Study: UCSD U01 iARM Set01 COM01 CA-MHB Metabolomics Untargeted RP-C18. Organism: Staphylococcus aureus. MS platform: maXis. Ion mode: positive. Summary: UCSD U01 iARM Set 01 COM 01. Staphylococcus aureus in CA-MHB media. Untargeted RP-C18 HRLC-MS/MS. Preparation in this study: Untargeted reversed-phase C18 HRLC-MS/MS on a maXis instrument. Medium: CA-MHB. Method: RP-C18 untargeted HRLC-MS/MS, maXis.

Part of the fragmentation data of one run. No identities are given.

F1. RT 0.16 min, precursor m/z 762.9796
MAIN PEAKS [above 10% of base peak]: [540.006; 602.021; 677.965; 695.976; 721.953; 739.961; 740.971]
OTHER PEAKS [below 10%]: [622.026; 675.965; 678.963; 693.969; 696.978; 713.972; 722.958; 737.972]

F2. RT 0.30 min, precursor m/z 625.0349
MAIN PEAKS [above 10% of base peak]: [540.006; 622.029; 623.032]
OTHER PEAKS [below 10%]: [477.990; 558.016]

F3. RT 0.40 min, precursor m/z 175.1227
MAIN PEAKS [above 10% of base peak]: [70.071; 116.075; 130.101; 175.122]
OTHER PEAKS [below 10%]: [71.056; 72.088; 98.063; 112.092; 131.104; 158.097]

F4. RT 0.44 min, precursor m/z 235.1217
MAIN PEAKS [above 10% of base peak]: [110.076; 162.107; 207.128; 235.122]
OTHER PEAKS [below 10%]: [70.071; 82.058; 83.066; 84.086; 86.100; 93.050; 111.078; 146.064; 149.075; 154.077; 166.063; 176.070; 217.112]

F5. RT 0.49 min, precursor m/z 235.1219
MAIN PEAKS [above 10% of base peak]: [70.072; 110.076; 162.105; 207.129; 235.122]
OTHER PEAKS [below 10%]: [81.051; 83.065; 93.049; 111.077; 118.090; 121.044; 123.061; 137.075; 138.073; 149.075; 154.076; 175.122; 217.110]

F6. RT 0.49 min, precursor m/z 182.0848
MAIN PEAKS [above 10% of base peak]: [91.059; 95.054; 105.049; 107.053; 110.076; 118.069; 119.054; 120.058; 123.049; 136.081]
OTHER PEAKS [below 10%]: [83.067; 92.064; 93.050; 96.057; 109.070; 121.069; 137.082]

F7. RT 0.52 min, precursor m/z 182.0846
MAIN PEAKS [above 10% of base peak]: [91.059; 95.053; 107.054; 110.076; 119.053; 123.048; 136.081]
OTHER PEAKS [below 10%]: [77.044; 86.104; 92.063; 97.974; 105.048; 118.070; 120.056; 124.051; 147.048]

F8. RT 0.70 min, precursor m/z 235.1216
MAIN PEAKS [above 10% of base peak]: [110.076; 162.107; 235.121]
OTHER PEAKS [below 10%]: [70.072; 82.058; 83.066; 93.050; 111.078; 121.044; 138.071; 149.076; 154.079; 207.126; 217.112]

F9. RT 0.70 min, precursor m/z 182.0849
MAIN PEAKS [above 10% of base peak]: [91.059; 95.054; 105.051; 107.054; 110.077; 119.053; 123.049; 136.079]
OTHER PEAKS [below 10%]: [92.062; 96.059; 97.975; 109.070; 113.967; 118.068; 120.057; 124.053; 137.083; 147.049]

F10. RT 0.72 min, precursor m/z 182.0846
MAIN PEAKS [above 10% of base peak]: [91.059; 92.063; 95.054; 105.049; 107.054; 119.054; 123.048; 136.080]
OTHER PEAKS [below 10%]: [96.058; 103.059; 109.070; 110.075; 113.969; 118.069; 120.058; 124.052; 137.081; 147.048]

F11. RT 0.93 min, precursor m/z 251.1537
MAIN PEAKS [above 10% of base peak]: [98.066; 110.075; 125.075; 167.122; 194.132; 195.116]
OTHER PEAKS [below 10%]: [70.071; 122.102; 166.137; 178.136; 220.112; 237.136; 251.153]

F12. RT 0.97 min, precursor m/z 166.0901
MAIN PEAKS [above 10% of base peak]: [103.059; 105.050; 120.085]
OTHER PEAKS [below 10%]: [79.060; 91.060; 93.075; 95.054; 104.063; 121.089]

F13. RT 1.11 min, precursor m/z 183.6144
MAIN PEAKS [above 10% of base peak]: [83.066; 91.060; 97.973; 110.076; 113.968; 119.053; 123.048; 136.958]
OTHER PEAKS [below 10%]: [70.073; 86.102; 93.050; 95.053; 107.054; 115.985; 116.977; 118.948; 131.979; 136.082]

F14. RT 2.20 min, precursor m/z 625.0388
MAIN PEAKS [above 10% of base peak]: [540.007; 622.029; 623.032]
OTHER PEAKS [below 10%]: [477.990; 558.017]

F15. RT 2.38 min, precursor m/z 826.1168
MAIN PEAKS [above 10% of base peak]: [188.074; 205.102; 622.029; 623.033]
OTHER PEAKS [below 10%]: [189.078]

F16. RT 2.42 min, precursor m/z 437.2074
MAIN PEAKS [above 10% of base peak]: [70.071; 86.102; 110.076; 136.079; 156.081; 203.105; 207.115]
OTHER PEAKS [below 10%]: [137.082; 157.083; 157.101; 188.073; 189.080; 204.109; 235.112]

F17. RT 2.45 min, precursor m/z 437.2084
MAIN PEAKS [above 10% of base peak]: [70.072; 86.101; 110.075; 136.080; 156.081; 188.073; 203.105; 207.116]
OTHER PEAKS [below 10%]: [129.105; 137.082; 146.065; 157.083; 157.137; 189.075; 204.110; 208.119; 391.214]

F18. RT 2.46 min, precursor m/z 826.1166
MAIN PEAKS [above 10% of base peak]: [188.074; 205.100; 622.029; 623.032]
OTHER PEAKS [below 10%]: [189.078]

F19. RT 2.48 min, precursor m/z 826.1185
MAIN PEAKS [above 10% of base peak]: [188.074; 205.100; 622.029; 623.032]
OTHER PEAKS [below 10%]: [189.077]

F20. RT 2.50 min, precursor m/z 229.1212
MAIN PEAKS [above 10% of base peak]: [70.071; 72.087; 84.050; 86.102; 110.075; 116.075; 138.096; 141.106; 183.117]
OTHER PEAKS [below 10%]: [85.055; 96.087; 111.081; 113.111; 118.090; 125.074; 181.103]

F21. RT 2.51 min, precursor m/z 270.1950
MAIN PEAKS [above 10% of base peak]: [98.065; 138.132; 141.106; 166.127; 183.152; 211.147; 270.195]
OTHER PEAKS [below 10%]: [84.087; 110.074; 113.113; 129.107; 184.160; 212.150; 253.168]

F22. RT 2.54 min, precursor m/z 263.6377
MAIN PEAKS [above 10% of base peak]: [84.050; 86.102; 110.076; 227.116]
OTHER PEAKS [below 10%]: [70.071; 93.051; 107.053; 111.079; 120.084; 129.106; 133.037; 136.079; 154.081; 166.066; 167.085; 181.113; 209.108; 234.127]

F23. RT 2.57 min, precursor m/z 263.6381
MAIN PEAKS [above 10% of base peak]: [70.071; 84.049; 86.102; 110.076; 120.085; 129.108; 136.079; 167.086; 227.118; 244.171]
OTHER PEAKS [below 10%]: [84.085; 98.064; 107.054; 111.079; 116.072; 130.090; 166.066; 195.080]

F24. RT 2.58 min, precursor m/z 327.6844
MAIN PEAKS [above 10% of base peak]: [84.086; 86.102; 110.076; 116.076; 227.116]
OTHER PEAKS [below 10%]: [70.071; 72.087; 83.065; 84.051; 111.074; 129.107; 156.082; 166.062; 185.172; 209.107; 223.159; 228.119; 298.144]

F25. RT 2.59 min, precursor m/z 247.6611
MAIN PEAKS [above 10% of base peak]: [70.071; 84.086; 110.076; 176.119; 235.123]
OTHER PEAKS [below 10%]: [86.101; 95.064; 111.076; 120.086; 156.081; 166.065; 178.135; 223.162; 231.123; 234.122]

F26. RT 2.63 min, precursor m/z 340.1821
MAIN PEAKS [above 10% of base peak]: [70.072; 110.076; 130.054; 147.081; 155.097; 227.104; 244.133; 249.101; 266.127; 288.111; 305.138; 323.148]
OTHER PEAKS [below 10%]: [86.102; 111.077; 221.106; 248.118; 267.129; 306.125]

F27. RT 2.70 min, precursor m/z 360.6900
MAIN PEAKS [above 10% of base peak]: [70.072; 84.050; 84.086; 86.102; 110.076; 116.075; 129.107; 176.122; 223.158; 226.122; 235.123; 244.134; 251.153]
OTHER PEAKS [below 10%]: [111.079; 156.082; 166.066; 234.130; 289.160]

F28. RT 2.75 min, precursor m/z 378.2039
MAIN PEAKS [above 10% of base peak]: [116.075; 136.080; 137.083; 235.148]
OTHER PEAKS [below 10%]: [70.071; 72.087]

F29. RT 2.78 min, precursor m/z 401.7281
MAIN PEAKS [above 10% of base peak]: [70.071; 84.086; 86.102; 129.106; 130.054; 136.080; 147.080; 155.123; 181.137; 183.153; 197.131; 227.106; 229.159; 233.133; 244.133; 261.128; 281.200; 299.210]

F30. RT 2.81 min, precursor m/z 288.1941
MAIN PEAKS [above 10% of base peak]: [86.102; 116.075; 118.091; 129.107; 143.122; 175.110]
OTHER PEAKS [below 10%]: [70.072; 72.087; 84.086; 87.105; 110.076; 120.085; 130.109; 144.127; 156.081; 157.098; 171.117]

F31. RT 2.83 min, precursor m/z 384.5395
MAIN PEAKS [above 10% of base peak]: [70.071; 84.050; 101.075; 110.076; 127.091; 155.096; 183.152; 207.127; 215.142; 217.121; 235.122; 237.128; 249.101; 259.139; 266.127; 286.178; 315.156; 363.181]

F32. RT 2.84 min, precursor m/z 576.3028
MAIN PEAKS [above 10% of base peak]: [110.076; 155.096; 217.122; 235.122; 259.138; 266.127; 314.174; 315.172; 363.180; 419.722; 428.216; 500.237; 573.315]
OTHER PEAKS [below 10%]: [70.071; 101.076; 249.100; 405.725; 420.224]

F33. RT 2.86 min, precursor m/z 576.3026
MAIN PEAKS [above 10% of base peak]: [110.076; 155.096; 217.121; 235.121; 266.128; 314.173; 315.172; 363.180; 419.723; 428.215; 500.237; 573.313]
OTHER PEAKS [below 10%]: [70.071; 249.102; 259.139; 331.161; 405.724; 420.222]

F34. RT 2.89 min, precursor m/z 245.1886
MAIN PEAKS [above 10% of base peak]: [84.049; 86.102; 197.131]
OTHER PEAKS [below 10%]: [70.071; 84.085; 87.106; 120.086; 129.107; 130.066; 132.104; 152.112; 155.085; 158.016; 227.090]

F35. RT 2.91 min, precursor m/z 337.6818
MAIN PEAKS [above 10% of base peak]: [70.071; 72.087; 84.050; 130.054; 136.080; 143.122; 147.080; 171.117; 227.106; 233.132; 244.132; 245.135; 261.125]
OTHER PEAKS [below 10%]: [115.091; 137.083; 144.125; 148.084; 234.135]

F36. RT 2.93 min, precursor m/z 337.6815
MAIN PEAKS [above 10% of base peak]: [70.071; 72.087; 84.050; 130.054; 136.080; 143.122; 144.125; 147.080; 171.116; 227.106; 233.131; 244.132; 245.134; 261.127]
OTHER PEAKS [below 10%]: [110.076; 115.090; 137.082; 234.134]

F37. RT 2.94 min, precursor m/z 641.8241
MAIN PEAKS [above 10% of base peak]: [217.121; 226.120; 235.122; 244.132; 266.128; 269.110; 314.173; 315.177; 324.659; 363.179; 380.174; 380.673; 397.167; 472.242; 641.824]
OTHER PEAKS [below 10%]: [391.172; 485.244; 573.316]

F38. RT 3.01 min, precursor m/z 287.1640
MAIN PEAKS [above 10% of base peak]: [70.071; 110.076; 112.091; 113.075; 116.075; 120.085; 127.091; 155.087; 169.112; 186.138; 197.106; 214.133]
OTHER PEAKS [below 10%]: [86.100; 98.064; 140.086; 152.084; 157.113; 217.136]

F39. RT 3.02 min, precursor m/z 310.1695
MAIN PEAKS [above 10% of base peak]: [61.017; 70.072; 84.085; 104.058; 120.085; 129.107; 130.091; 147.117; 217.136; 226.158; 244.167; 245.130; 245.171; 300.175]
OTHER PEAKS [below 10%]: [84.051; 86.101; 183.154; 251.124]

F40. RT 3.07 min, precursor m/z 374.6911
MAIN PEAKS [above 10% of base peak]: [70.071; 84.050; 84.086; 104.057; 120.085; 129.106; 130.090; 147.117; 167.085; 185.096; 217.137; 226.158; 233.098; 244.169; 245.171]
OTHER PEAKS [below 10%]: [102.059; 122.064; 245.132]

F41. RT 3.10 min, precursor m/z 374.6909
MAIN PEAKS [above 10% of base peak]: [70.071; 84.050; 102.060; 104.058; 120.085; 129.106; 130.091; 147.117; 167.085; 185.095; 217.137; 226.159; 233.098; 244.169; 245.171]
OTHER PEAKS [below 10%]: [84.086; 122.064; 140.075]

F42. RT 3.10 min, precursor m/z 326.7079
MAIN PEAKS [above 10% of base peak]: [70.071; 72.087; 86.102; 130.054; 147.080; 169.138; 183.152; 185.169; 197.132; 211.147; 213.163; 227.105; 244.132; 245.135]
OTHER PEAKS [below 10%]: [84.050; 170.141; 186.171; 310.215]

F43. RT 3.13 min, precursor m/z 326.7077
MAIN PEAKS [above 10% of base peak]: [70.071; 72.087; 84.050; 86.102; 130.054; 147.080; 169.137; 183.152; 185.168; 197.132; 211.148; 213.163; 227.106; 244.132; 245.134]
OTHER PEAKS [below 10%]: [115.091; 170.140; 310.215]

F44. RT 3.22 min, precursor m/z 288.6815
MAIN PEAKS [above 10% of base peak]: [70.071; 110.076; 116.075; 178.138; 223.159; 251.153]
OTHER PEAKS [below 10%]: [86.101; 95.066; 111.079; 138.071; 179.142; 206.132; 224.160]

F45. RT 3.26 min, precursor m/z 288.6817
MAIN PEAKS [above 10% of base peak]: [70.071; 110.076; 116.075; 178.137; 223.158; 251.154]
OTHER PEAKS [below 10%]: [86.101; 95.066; 111.079; 138.070; 179.140; 206.132; 224.161]

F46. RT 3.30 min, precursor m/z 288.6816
MAIN PEAKS [above 10% of base peak]: [70.072; 110.076; 116.075; 178.138; 223.159; 251.153]
OTHER PEAKS [below 10%]: [86.103; 93.050; 95.066; 111.078; 138.070; 179.141; 206.132; 224.161]

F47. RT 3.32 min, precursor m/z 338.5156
MAIN PEAKS [above 10% of base peak]: [70.072; 84.086; 110.075; 116.075; 120.085; 129.106; 130.090; 147.117; 217.138; 239.116; 244.169]
OTHER PEAKS [below 10%]: [86.103; 111.078; 155.096; 226.158; 245.132; 248.154; 266.165]

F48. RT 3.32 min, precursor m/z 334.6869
MAIN PEAKS [above 10% of base peak]: [70.072; 86.102; 110.076; 120.085; 125.076; 141.107; 156.106; 167.086; 183.154; 184.110; 195.081; 201.126; 202.128; 212.107; 229.157; 239.141; 309.147]
OTHER PEAKS [below 10%]: [84.087]

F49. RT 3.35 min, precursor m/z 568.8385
MAIN PEAKS [above 10% of base peak]: [213.090; 226.122; 230.116; 231.120; 339.205; 468.247]
OTHER PEAKS [below 10%]: [70.071; 86.102; 115.091; 129.106; 133.065; 198.127; 227.124; 243.139; 340.208; 371.194; 469.248]

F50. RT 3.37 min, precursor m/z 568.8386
MAIN PEAKS [above 10% of base peak]: [213.090; 226.122; 230.117; 231.119; 339.205; 468.247]
OTHER PEAKS [below 10%]: [70.071; 86.102; 129.106; 133.065; 198.126; 227.126; 243.137; 356.222; 440.253; 469.250; 553.336]

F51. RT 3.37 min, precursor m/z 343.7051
MAIN PEAKS [above 10% of base peak]: [70.071; 112.092; 127.090; 154.102; 155.085; 157.113; 169.112; 186.138; 197.106; 214.133; 215.136; 217.136; 229.157; 311.185]
OTHER PEAKS [below 10%]: [71.075; 120.085; 140.085; 142.101]

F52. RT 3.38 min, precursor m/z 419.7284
MAIN PEAKS [above 10% of base peak]: [70.071; 120.085; 127.091; 133.065; 155.085; 156.089; 183.153; 213.089; 217.137; 230.116; 231.120; 240.174; 245.132; 252.137; 337.226; 365.220; 399.203]
OTHER PEAKS [below 10%]: [218.140]

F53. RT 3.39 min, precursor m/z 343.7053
MAIN PEAKS [above 10% of base peak]: [70.071; 112.092; 120.085; 127.091; 155.086; 157.113; 169.112; 186.138; 197.106; 214.133; 215.136; 217.137; 229.158; 311.185]
OTHER PEAKS [below 10%]: [140.085; 142.102; 154.101; 170.115]

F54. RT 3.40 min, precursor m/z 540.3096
MAIN PEAKS [above 10% of base peak]: [70.071; 86.102; 155.122; 183.117; 183.153; 200.143; 211.148; 215.142; 216.145; 228.137; 308.200; 391.234; 409.246; 537.304]
OTHER PEAKS [below 10%]: [141.106; 195.116; 201.146; 316.191]

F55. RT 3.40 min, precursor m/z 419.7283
MAIN PEAKS [above 10% of base peak]: [70.071; 120.084; 127.090; 133.066; 155.085; 183.152; 213.091; 217.137; 230.116; 240.173; 245.131; 252.137; 337.226; 365.219; 399.203]
OTHER PEAKS [below 10%]: [138.132; 156.087; 338.230]

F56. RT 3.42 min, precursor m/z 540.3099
MAIN PEAKS [above 10% of base peak]: [70.071; 86.102; 141.106; 155.123; 183.116; 183.152; 200.143; 211.148; 215.142; 216.145; 228.138; 308.198; 409.246; 537.304]
OTHER PEAKS [below 10%]: [195.116; 201.144; 312.194; 391.236]

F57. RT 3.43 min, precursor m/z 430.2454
MAIN PEAKS [above 10% of base peak]: [115.043; 123.121; 159.070; 216.126; 217.131]
OTHER PEAKS [below 10%]: [70.072; 84.087; 86.101; 99.049; 102.095; 160.072; 242.140; 263.140; 430.244]

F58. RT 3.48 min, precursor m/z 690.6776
MAIN PEAKS [above 10% of base peak]: [120.085; 212.144; 226.122; 229.158; 269.110; 278.153; 296.163; 323.173; 331.163; 363.182; 380.174; 395.230; 397.168; 428.216; 429.216; 485.242; 673.347; 682.852]

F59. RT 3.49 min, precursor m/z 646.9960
MAIN PEAKS [above 10% of base peak]: [120.086; 195.117; 226.121; 266.128; 278.154; 296.164; 331.164; 363.180; 395.230; 419.721; 428.216; 429.220; 558.292; 567.302; 607.827; 616.831; 617.335; 628.298]

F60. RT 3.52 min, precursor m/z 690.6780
MAIN PEAKS [above 10% of base peak]: [120.085; 183.153; 195.115; 211.148; 229.158; 249.101; 269.108; 278.151; 331.164; 362.185; 363.182; 380.176; 395.231; 397.166; 428.216; 429.217; 673.342; 682.354]

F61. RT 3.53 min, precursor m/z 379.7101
MAIN PEAKS [above 10% of base peak]: [70.071; 72.087; 84.050; 118.091; 120.085; 141.106; 143.122; 169.101; 171.117; 183.116; 199.111; 217.137; 218.140; 227.105; 229.123; 245.132; 268.168; 344.183]

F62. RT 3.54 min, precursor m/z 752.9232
MAIN PEAKS [above 10% of base peak]: [70.072; 199.111; 215.142; 216.144; 217.136; 226.122; 227.106; 245.130; 316.188; 340.164; 344.184; 425.250; 453.247; 489.238; 588.303; 638.352; 653.363; 654.365]

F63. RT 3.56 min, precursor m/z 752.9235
MAIN PEAKS [above 10% of base peak]: [215.142; 216.146; 226.121; 227.107; 229.157; 316.189; 340.163; 344.183; 425.251; 453.247; 588.303; 638.349; 653.364; 654.366]
OTHER PEAKS [below 10%]: [70.072; 217.137; 537.302; 636.346]

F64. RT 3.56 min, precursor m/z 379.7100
MAIN PEAKS [above 10% of base peak]: [70.071; 72.087; 84.050; 102.059; 120.085; 141.108; 143.123; 169.100; 169.136; 171.116; 183.117; 199.111; 217.138; 218.139; 227.106; 229.122; 245.131; 268.170]

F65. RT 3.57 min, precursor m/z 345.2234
MAIN PEAKS [above 10% of base peak]: [70.071; 86.102; 110.076; 116.076; 166.064; 178.137; 223.159; 229.159; 234.125; 251.153]
OTHER PEAKS [below 10%]: [111.079; 138.070; 183.153; 206.135; 224.160; 252.158; 261.138; 279.146]

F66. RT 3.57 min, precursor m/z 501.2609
MAIN PEAKS [above 10% of base peak]: [70.072; 86.102; 120.084; 133.065; 136.079; 155.085; 173.133; 183.152; 213.090; 217.138; 229.100; 229.157; 230.116; 245.131; 252.138; 261.126; 301.190; 337.227]

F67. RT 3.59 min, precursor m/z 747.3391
MAIN PEAKS [above 10% of base peak]: [70.072; 147.118; 244.168; 245.173; 357.113; 747.339]
OTHER PEAKS [below 10%]: [213.125; 215.142; 226.156; 229.160; 232.068; 244.136; 245.120; 263.141; 326.208; 329.119; 358.115; 360.193]

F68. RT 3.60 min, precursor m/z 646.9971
MAIN PEAKS [above 10% of base peak]: [70.072; 110.077; 120.085; 217.137; 226.122; 229.157; 266.127; 270.113; 296.162; 331.163; 363.180; 395.231; 419.722; 428.216; 526.267; 558.292; 616.830; 628.295]

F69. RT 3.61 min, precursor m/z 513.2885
MAIN PEAKS [above 10% of base peak]: [70.071; 120.085; 171.153; 195.116; 217.136; 245.118; 246.121; 342.183; 358.215; 427.272; 455.267; 456.270; 472.292]
OTHER PEAKS [below 10%]: [72.087; 126.059; 199.147; 343.187; 486.272]

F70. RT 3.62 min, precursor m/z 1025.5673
MAIN PEAKS [above 10% of base peak]: [455.267; 583.324; 584.328; 781.461; 782.464; 827.431; 828.433; 829.437; 1025.568]
OTHER PEAKS [below 10%]: [245.116; 342.183; 355.164; 373.174; 653.403; 654.406; 682.392; 783.467]

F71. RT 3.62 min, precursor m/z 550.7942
MAIN PEAKS [above 10% of base peak]: [70.072; 136.080; 155.086; 183.152; 213.090; 217.137; 230.116; 231.119; 235.147; 245.132; 252.137; 263.142; 337.226; 365.219]
OTHER PEAKS [below 10%]: [133.065; 338.229; 366.223; 399.205]

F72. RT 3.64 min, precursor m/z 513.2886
MAIN PEAKS [above 10% of base peak]: [70.071; 72.087; 120.085; 171.153; 195.117; 217.137; 245.118; 246.123; 342.183; 358.216; 427.272; 455.267; 456.270; 472.293]
OTHER PEAKS [below 10%]: [126.059; 167.122; 199.147; 343.186]

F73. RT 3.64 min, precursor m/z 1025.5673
MAIN PEAKS [above 10% of base peak]: [583.325; 584.328; 781.462; 782.465; 827.431; 828.434; 829.435; 1025.568]
OTHER PEAKS [below 10%]: [245.116; 342.183; 355.164; 373.174; 455.266; 472.292; 653.404; 654.408; 682.390; 783.467]

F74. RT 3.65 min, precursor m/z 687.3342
MAIN PEAKS [above 10% of base peak]: [212.106; 217.085; 229.158; 230.161; 288.122; 440.252; 534.222]
OTHER PEAKS [below 10%]: [70.071; 167.085; 185.096; 189.090; 309.148; 428.215; 441.256; 516.210; 535.226; 647.308; 685.365]
